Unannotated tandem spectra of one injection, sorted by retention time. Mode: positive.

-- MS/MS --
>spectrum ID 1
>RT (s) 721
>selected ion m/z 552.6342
mz 254.2962 abund 708
mz 255.2952 abund 270
mz 268.3166 abund 474
mz 270.3318 abund 516
mz 282.2937 abund 359
mz 282.3330 abund 821
mz 283.3329 abund 566
mz 284.3192 abund 285
mz 296.3528 abund 323
mz 492.5718 abund 729
mz 494.5942 abund 735
mz 510.5870 abund 424
mz 511.6113 abund 468
mz 534.5870 abund 305
mz 535.5856 abund 282
mz 550.5289 abund 282
mz 550.6557 abund 293
mz 552.6386 abund 999

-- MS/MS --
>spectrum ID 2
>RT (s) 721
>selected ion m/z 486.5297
mz 111.1006 abund 145
mz 124.0943 abund 133
mz 133.0912 abund 131
mz 163.0057 abund 142
mz 165.1216 abund 135
mz 193.0947 abund 121
mz 203.1356 abund 121
mz 223.1843 abund 135
mz 237.0874 abund 138
mz 243.2206 abund 142
mz 260.2940 abund 163
mz 269.2631 abund 205
mz 286.3237 abund 126
mz 363.8973 abund 121
mz 427.2785 abund 135
mz 460.4709 abund 161
mz 483.4171 abund 154
mz 486.5290 abund 999

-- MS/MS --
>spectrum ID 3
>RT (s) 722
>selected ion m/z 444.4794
mz 155.1316 abund 149
mz 167.0994 abund 132
mz 167.1482 abund 117
mz 176.1111 abund 179
mz 261.1221 abund 100
mz 261.9644 abund 94
mz 281.1939 abund 108
mz 285.1645 abund 97
mz 303.1360 abund 97
mz 312.2715 abund 129
mz 326.8936 abund 185
mz 330.2265 abund 123
mz 352.2334 abund 199
mz 355.1831 abund 179
mz 396.7477 abund 111
mz 433.4766 abund 179
mz 442.4315 abund 176
mz 444.4800 abund 999

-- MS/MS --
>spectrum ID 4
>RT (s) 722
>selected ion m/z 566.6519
mz 95.1008 abund 77
mz 177.9784 abund 85
mz 264.2841 abund 443
mz 265.2926 abund 127
mz 280.3127 abund 77
mz 281.3112 abund 81
mz 282.2954 abund 211
mz 282.3322 abund 153
mz 283.2879 abund 164
mz 283.3397 abund 181
mz 284.3094 abund 195
mz 299.3205 abund 93
mz 308.3179 abund 83
mz 311.0608 abund 109
mz 311.3124 abund 999
mz 344.3576 abund 84
mz 520.5972 abund 123
mz 564.6509 abund 125

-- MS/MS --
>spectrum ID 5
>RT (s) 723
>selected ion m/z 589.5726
mz 206.1518 abund 36
mz 265.9991 abund 31
mz 307.3132 abund 322
mz 307.3653 abund 40
mz 308.2986 abund 999
mz 309.3007 abund 227
mz 310.3087 abund 37
mz 325.3255 abund 629
mz 326.3288 abund 88
mz 327.3268 abund 54
mz 335.1894 abund 43
mz 377.2228 abund 32
mz 494.5706 abund 36
mz 522.3646 abund 31
mz 586.5287 abund 38
mz 586.5961 abund 52

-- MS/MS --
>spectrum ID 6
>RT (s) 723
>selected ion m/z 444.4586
mz 106.0627 abund 103
mz 121.1062 abund 105
mz 124.0875 abund 120
mz 137.0958 abund 89
mz 166.1731 abund 82
mz 193.1190 abund 80
mz 235.7349 abund 101
mz 242.9336 abund 60
mz 308.2902 abund 95
mz 319.2579 abund 76
mz 333.0965 abund 70
mz 341.1917 abund 86
mz 359.2882 abund 74
mz 379.3685 abund 115
mz 397.1969 abund 86
mz 442.3249 abund 159
mz 442.4202 abund 299
mz 444.4609 abund 999

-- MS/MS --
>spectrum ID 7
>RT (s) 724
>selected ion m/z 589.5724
mz 307.3140 abund 256
mz 308.2988 abund 999
mz 309.3033 abund 415
mz 325.3255 abund 497
mz 326.3273 abund 113
mz 586.5494 abund 49
mz 587.5418 abund 36

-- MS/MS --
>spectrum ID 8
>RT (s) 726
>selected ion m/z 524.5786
mz 254.2839 abund 129
mz 256.2660 abund 77
mz 268.3025 abund 119
mz 270.3164 abund 112
mz 272.2922 abund 148
mz 282.3149 abund 247
mz 283.3131 abund 63
mz 284.2849 abund 50
mz 296.3381 abund 52
mz 338.3793 abund 44
mz 464.5219 abund 50
mz 505.5363 abund 44
mz 506.5629 abund 95
mz 519.0242 abund 48
mz 521.5834 abund 60
mz 522.4216 abund 45
mz 522.5986 abund 999
mz 524.5823 abund 798

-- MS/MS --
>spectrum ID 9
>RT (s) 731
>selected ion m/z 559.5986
mz 163.0211 abund 122
mz 165.1958 abund 93
mz 180.1445 abund 93
mz 263.1745 abund 97
mz 275.2749 abund 93
mz 282.3173 abund 330
mz 285.1812 abund 111
mz 294.3275 abund 113
mz 297.3192 abund 100
mz 299.3449 abund 133
mz 308.3405 abund 197
mz 330.2933 abund 102
mz 343.2731 abund 97
mz 391.3747 abund 100
mz 503.5594 abund 110
mz 556.6653 abund 214
mz 557.6552 abund 148
mz 559.6010 abund 999

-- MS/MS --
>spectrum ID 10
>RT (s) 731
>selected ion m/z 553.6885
mz 99.0049 abund 265
mz 100.1276 abund 265
mz 123.0582 abund 355
mz 149.0080 abund 265
mz 158.9853 abund 294
mz 212.2648 abund 312
mz 266.3249 abund 483
mz 271.3247 abund 308
mz 282.3199 abund 644
mz 284.3407 abund 279
mz 294.3582 abund 294
mz 296.3714 abund 999
mz 520.6647 abund 497
mz 550.6657 abund 312
mz 550.7073 abund 393
mz 551.3594 abund 507
mz 551.6360 abund 303
mz 551.6964 abund 374

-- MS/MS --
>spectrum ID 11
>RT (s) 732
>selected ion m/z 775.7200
mz 124.1047 abund 721
mz 133.1221 abund 577
mz 147.1406 abund 906
mz 184.1006 abund 639
mz 184.1284 abund 587
mz 185.1333 abund 803
mz 195.1208 abund 587
mz 239.1351 abund 679
mz 256.9999 abund 793
mz 295.0168 abund 628
mz 296.1446 abund 587
mz 343.1774 abund 618
mz 352.2292 abund 577
mz 355.1340 abund 639
mz 494.4726 abund 999
mz 522.6785 abund 649
mz 771.7169 abund 639
mz 775.7308 abund 844

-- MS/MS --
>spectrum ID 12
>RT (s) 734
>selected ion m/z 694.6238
mz 110.8428 abund 155
mz 124.0868 abund 130
mz 125.1363 abund 175
mz 137.1336 abund 145
mz 177.1151 abund 202
mz 222.2427 abund 157
mz 267.8792 abund 145
mz 277.1488 abund 160
mz 282.3118 abund 162
mz 296.2602 abund 150
mz 424.4149 abund 157
mz 494.5635 abund 133
mz 510.5619 abund 150
mz 549.6733 abund 145
mz 575.5132 abund 231
mz 692.3972 abund 170
mz 692.6185 abund 155
mz 694.6221 abund 999

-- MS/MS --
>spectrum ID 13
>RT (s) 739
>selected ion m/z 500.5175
mz 148.1059 abund 115
mz 211.2317 abund 103
mz 229.0805 abund 124
mz 243.2746 abund 115
mz 244.2770 abund 111
mz 250.1180 abund 128
mz 254.2875 abund 126
mz 255.2811 abund 107
mz 259.2793 abund 128
mz 268.3154 abund 134
mz 271.3095 abund 111
mz 282.3065 abund 111
mz 320.1139 abund 115
mz 481.2542 abund 111
mz 497.5731 abund 999
mz 498.4008 abund 181
mz 498.5755 abund 410
mz 500.5166 abund 457

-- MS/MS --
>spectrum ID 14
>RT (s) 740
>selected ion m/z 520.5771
mz 95.0792 abund 320
mz 103.0890 abund 249
mz 109.1037 abund 302
mz 120.9860 abund 253
mz 167.0552 abund 271
mz 249.2559 abund 355
mz 254.2791 abund 409
mz 256.2615 abund 262
mz 264.2621 abund 262
mz 265.2684 abund 333
mz 266.2665 abund 262
mz 282.3150 abund 515
mz 284.2935 abund 417
mz 436.4778 abund 262
mz 502.5034 abund 306
mz 517.1073 abund 271
mz 518.5281 abund 369
mz 520.5794 abund 999

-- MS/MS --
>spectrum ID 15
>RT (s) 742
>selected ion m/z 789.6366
mz 69.0292 abund 141
mz 124.0879 abund 179
mz 146.9783 abund 141
mz 184.0703 abund 999
mz 184.0910 abund 155
mz 421.2392 abund 141
mz 457.3356 abund 150
mz 494.5573 abund 215
mz 495.5692 abund 148
mz 510.5635 abund 975
mz 511.5610 abund 262
mz 519.4590 abund 184
mz 675.6269 abund 176
mz 786.6324 abund 184
mz 786.6908 abund 153
mz 787.5944 abund 281
mz 787.6600 abund 243
mz 787.7163 abund 153

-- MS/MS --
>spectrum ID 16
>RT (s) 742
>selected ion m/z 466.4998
mz 95.0844 abund 58
mz 113.1027 abund 73
mz 143.0396 abund 70
mz 200.0997 abund 76
mz 210.2292 abund 68
mz 228.2307 abund 68
mz 242.2420 abund 72
mz 243.2796 abund 78
mz 256.2672 abund 67
mz 270.2780 abund 79
mz 282.3375 abund 97
mz 341.2708 abund 83
mz 360.1422 abund 60
mz 383.4038 abund 70
mz 392.4199 abund 65
mz 399.4841 abund 65
mz 450.4959 abund 158
mz 466.5022 abund 999

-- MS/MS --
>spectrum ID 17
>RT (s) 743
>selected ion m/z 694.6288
mz 132.1049 abund 181
mz 137.1294 abund 172
mz 153.1667 abund 140
mz 184.1324 abund 136
mz 243.1835 abund 142
mz 265.2656 abund 138
mz 282.3241 abund 145
mz 309.2737 abund 131
mz 347.2492 abund 136
mz 399.3411 abund 145
mz 494.5526 abund 201
mz 495.5691 abund 160
mz 510.5628 abund 188
mz 616.7453 abund 140
mz 642.3647 abund 133
mz 692.5889 abund 140
mz 692.7027 abund 145
mz 694.6294 abund 999

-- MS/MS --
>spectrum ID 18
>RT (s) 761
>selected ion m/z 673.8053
mz 63.9125 abund 59
mz 70.0530 abund 95
mz 124.1187 abund 239
mz 125.0501 abund 64
mz 125.1635 abund 81
mz 126.1396 abund 70
mz 132.9933 abund 88
mz 148.1094 abund 67
mz 159.1767 abund 58
mz 163.1364 abund 59
mz 166.1385 abund 999
mz 373.1273 abund 77
mz 508.6678 abund 105
mz 508.7938 abund 62
mz 595.4539 abund 60
mz 613.7045 abund 69
mz 615.6849 abund 99
mz 616.7213 abund 121

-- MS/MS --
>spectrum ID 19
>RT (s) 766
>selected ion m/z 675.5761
mz 124.0851 abund 168
mz 125.0712 abund 95
mz 160.1063 abund 73
mz 165.9281 abund 77
mz 166.0983 abund 999
mz 168.1205 abund 77
mz 261.1043 abund 67
mz 280.3088 abund 66
mz 292.2984 abund 111
mz 292.3224 abund 84
mz 613.5073 abund 74
mz 613.5475 abund 100
mz 614.3796 abund 75
mz 614.4929 abund 75
mz 672.6473 abund 116
mz 673.5509 abund 123
mz 673.6004 abund 101
mz 675.5803 abund 171

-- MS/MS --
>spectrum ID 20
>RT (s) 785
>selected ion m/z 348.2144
mz 88.1149 abund 83
mz 107.0643 abund 100
mz 137.1833 abund 92
mz 148.0872 abund 671
mz 149.0856 abund 226
mz 150.0653 abund 95
mz 157.0978 abund 83
mz 165.1128 abund 87
mz 166.0976 abund 138
mz 189.1170 abund 100
mz 205.0985 abund 97
mz 205.2010 abund 95
mz 206.1395 abund 196
mz 222.1017 abund 84
mz 230.1401 abund 999
mz 231.0868 abund 97
mz 231.1488 abund 500
mz 348.2156 abund 109

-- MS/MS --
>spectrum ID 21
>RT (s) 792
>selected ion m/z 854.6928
mz 68.0978 abund 91
mz 179.8829 abund 107
mz 184.0732 abund 999
mz 185.0711 abund 152
mz 204.0801 abund 101
mz 206.0984 abund 115
mz 263.0867 abund 112
mz 286.9876 abund 96
mz 432.7989 abund 91
mz 579.6265 abund 94
mz 580.5618 abund 107
mz 666.4818 abund 117
mz 783.5629 abund 112
mz 795.5856 abund 134
mz 796.5649 abund 101
mz 798.5992 abund 115
mz 850.1926 abund 107
mz 854.6968 abund 104

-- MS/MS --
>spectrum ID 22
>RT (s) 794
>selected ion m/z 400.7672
mz 109.1072 abund 52
mz 135.9778 abund 56
mz 184.0736 abund 999
mz 192.1799 abund 56
mz 210.0455 abund 56
mz 247.1032 abund 55
mz 256.0097 abund 94
mz 257.9954 abund 116
mz 264.0880 abund 117
mz 264.2772 abund 67
mz 274.9876 abund 70
mz 281.2461 abund 53
mz 293.1502 abund 117
mz 294.1505 abund 172
mz 295.1856 abund 54
mz 300.1658 abund 96
mz 302.1537 abund 55
mz 380.2574 abund 72

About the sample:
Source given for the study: Pseudomonas aeruginosa group
MS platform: maXis
Study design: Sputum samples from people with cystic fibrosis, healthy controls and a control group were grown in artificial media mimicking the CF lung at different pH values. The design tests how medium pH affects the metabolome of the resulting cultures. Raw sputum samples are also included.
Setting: pH 7.5
Health: cystic fibrosis
Material: sputum culture in artificial CF medium
Data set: WinCF pH Experiments
